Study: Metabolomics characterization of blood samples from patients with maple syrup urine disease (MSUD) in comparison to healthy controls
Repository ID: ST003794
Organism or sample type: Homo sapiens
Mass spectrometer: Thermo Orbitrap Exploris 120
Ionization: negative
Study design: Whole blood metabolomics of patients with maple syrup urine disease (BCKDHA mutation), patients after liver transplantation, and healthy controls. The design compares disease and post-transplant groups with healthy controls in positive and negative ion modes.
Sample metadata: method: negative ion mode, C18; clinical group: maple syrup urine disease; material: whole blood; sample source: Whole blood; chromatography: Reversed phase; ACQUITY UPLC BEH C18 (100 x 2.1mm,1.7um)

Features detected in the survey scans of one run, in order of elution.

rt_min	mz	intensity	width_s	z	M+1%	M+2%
1.72	541.266	4.6e4	2	-	-	-
1.73	203.002	5.7e5	2	1	8	7
1.73	583.281	3.1e5	2	1	34	-
1.73	149.061	8.1e4	4	-	-	-
1.73	514.325	7.5e4	3	-	-	-
1.73	118.927	7.1e4	5	-	-	-
1.73	284.114	7.0e4	2	-	-	-
1.73	299.186	5.9e4	5	-	-	-
1.73	356.907	5.0e4	12	-	-	-
1.73	360.239	4.9e4	4	-	-	-
1.73	78.919	7.4e5	4	-	-	-
1.73	115.076	2.1e5	4	-	-	-
1.73	639.343	2.0e5	2	1	24	-
1.73	385.169	1.9e5	2	1	19	-
1.73	188.007	1.3e5	2	-	-	-
1.73	179.883	1.2e5	2	-	-	-
1.73	107.050	1.2e5	2	-	-	-
1.73	433.074	1.1e5	1	-	-	-
1.73	526.259	7.8e4	2	-	-	-
1.73	286.932	7.7e4	2	-	-	-
1.73	483.972	7.4e4	2	-	-	-
1.73	397.003	5.6e4	1	-	-	-
1.73	207.012	2.4e5	2	1	18	-
1.73	271.985	1.5e5	2	-	-	-
1.73	340.940	6.1e4	2	-	-	-
1.73	752.427	4.6e4	1	-	-	-
1.73	271.119	4.6e4	5	-	-	-
1.74	460.176	6.2e5	2	1	19	5
1.74	434.197	1.1e5	2	-	-	-
1.74	185.082	9.9e4	4	-	-	-
1.74	696.365	9.8e4	2	1	47	-
1.74	301.166	7.8e4	4	-	-	-
1.74	193.035	4.8e4	4	-	-	-
1.74	539.250	4.8e4	2	-	-	-
1.74	435.134	4.8e4	1	-	-	-
1.74	306.077	2.2e5	4	-	-	-
1.74	476.207	6.1e4	2	-	-	-
1.74	432.181	5.7e4	2	-	-	-
1.75	212.979	6.9e5	4	1	5	-
1.75	228.161	1.5e5	2	-	-	-
1.75	155.071	7.7e4	7	-	-	-
1.75	431.229	7.4e4	2	-	-	-
1.75	693.868	7.2e4	2	2	89	-
1.75	241.108	7.0e4	4	-	-	-
1.75	492.178	6.3e4	2	-	-	-
1.75	409.223	6.0e4	5	-	-	-
1.75	397.920	5.7e4	13	-	-	-
1.75	329.114	5.4e4	3	-	-	-
1.75	685.288	5.0e4	3	-	-	-
1.75	257.103	4.9e4	3	-	-	-
1.75	121.030	7.8e5	2	1	6	-
1.75	164.072	3.7e5	2	1	9	-
1.75	211.098	9.8e4	3	-	-	-
1.75	122.033	5.9e4	2	-	-	-
1.75	329.161	4.6e4	3	-	-	-
1.76	146.025	2.8e5	2	1	11	-
1.76	516.202	8.5e4	3	-	-	-
1.76	257.139	6.0e4	11	-	-	-
1.76	950.731	4.8e4	2	-	-	-
1.76	131.944	5.4e5	3	-	-	-
1.76	162.940	1.7e5	10	-	-	-
1.76	555.154	7.9e4	3	-	-	-
1.76	195.103	7.3e4	2	-	-	-
1.76	365.197	6.6e4	6	-	-	-
1.76	299.150	6.4e4	3	-	-	-
1.76	199.007	4.9e4	2	-	-	-
1.76	196.062	4.8e4	3	-	-	-
1.77	243.160	4.3e5	2	1	15	-
1.77	315.181	1.9e5	2	-	-	-
1.77	509.239	5.4e4	2	-	-	-
1.77	407.208	5.0e4	8	-	-	-
1.77	221.082	5.5e5	2	1	11	-
1.77	120.032	4.8e5	3	-	-	-
1.77	385.223	7.9e4	5	1	30	-
1.77	297.171	7.0e4	2	-	-	-
1.77	163.037	5.8e4	95	-	-	-
1.78	245.049	7.0e5	2	1	12	4
1.78	131.944	5.9e5	1	-	-	-
1.78	217.018	1.1e5	2	-	-	-
1.78	127.113	6.7e4	2	-	-	-
1.78	206.033	6.0e4	2	-	-	-
1.78	135.045	6.0e4	4	-	-	-
1.78	263.129	5.4e4	4	-	-	-
1.78	225.113	4.9e4	9	-	-	-
1.78	224.093	2.9e5	2	1	11	-
1.78	99.926	1.1e5	9	-	-	-
1.78	226.128	6.5e4	53	-	-	-
1.78	206.947	4.8e4	2	-	-	-
1.78	383.153	2.0e5	2	-	-	-
1.78	497.239	1.2e5	2	1	30	-
1.78	254.623	1.2e5	2	2	42	-
1.78	174.024	8.9e4	24	-	-	-
1.78	311.666	7.2e4	2	-	-	-
1.79	142.925	8.1e5	18	-	-	-
1.79	197.118	1.2e5	2	-	-	-
1.79	387.185	8.0e4	2	-	-	-
1.79	215.129	5.6e4	6	-	-	-
1.79	201.150	8.1e4	2	-	-	-
1.79	342.101	5.7e4	2	-	-	-
1.79	283.155	4.7e4	11	-	-	-
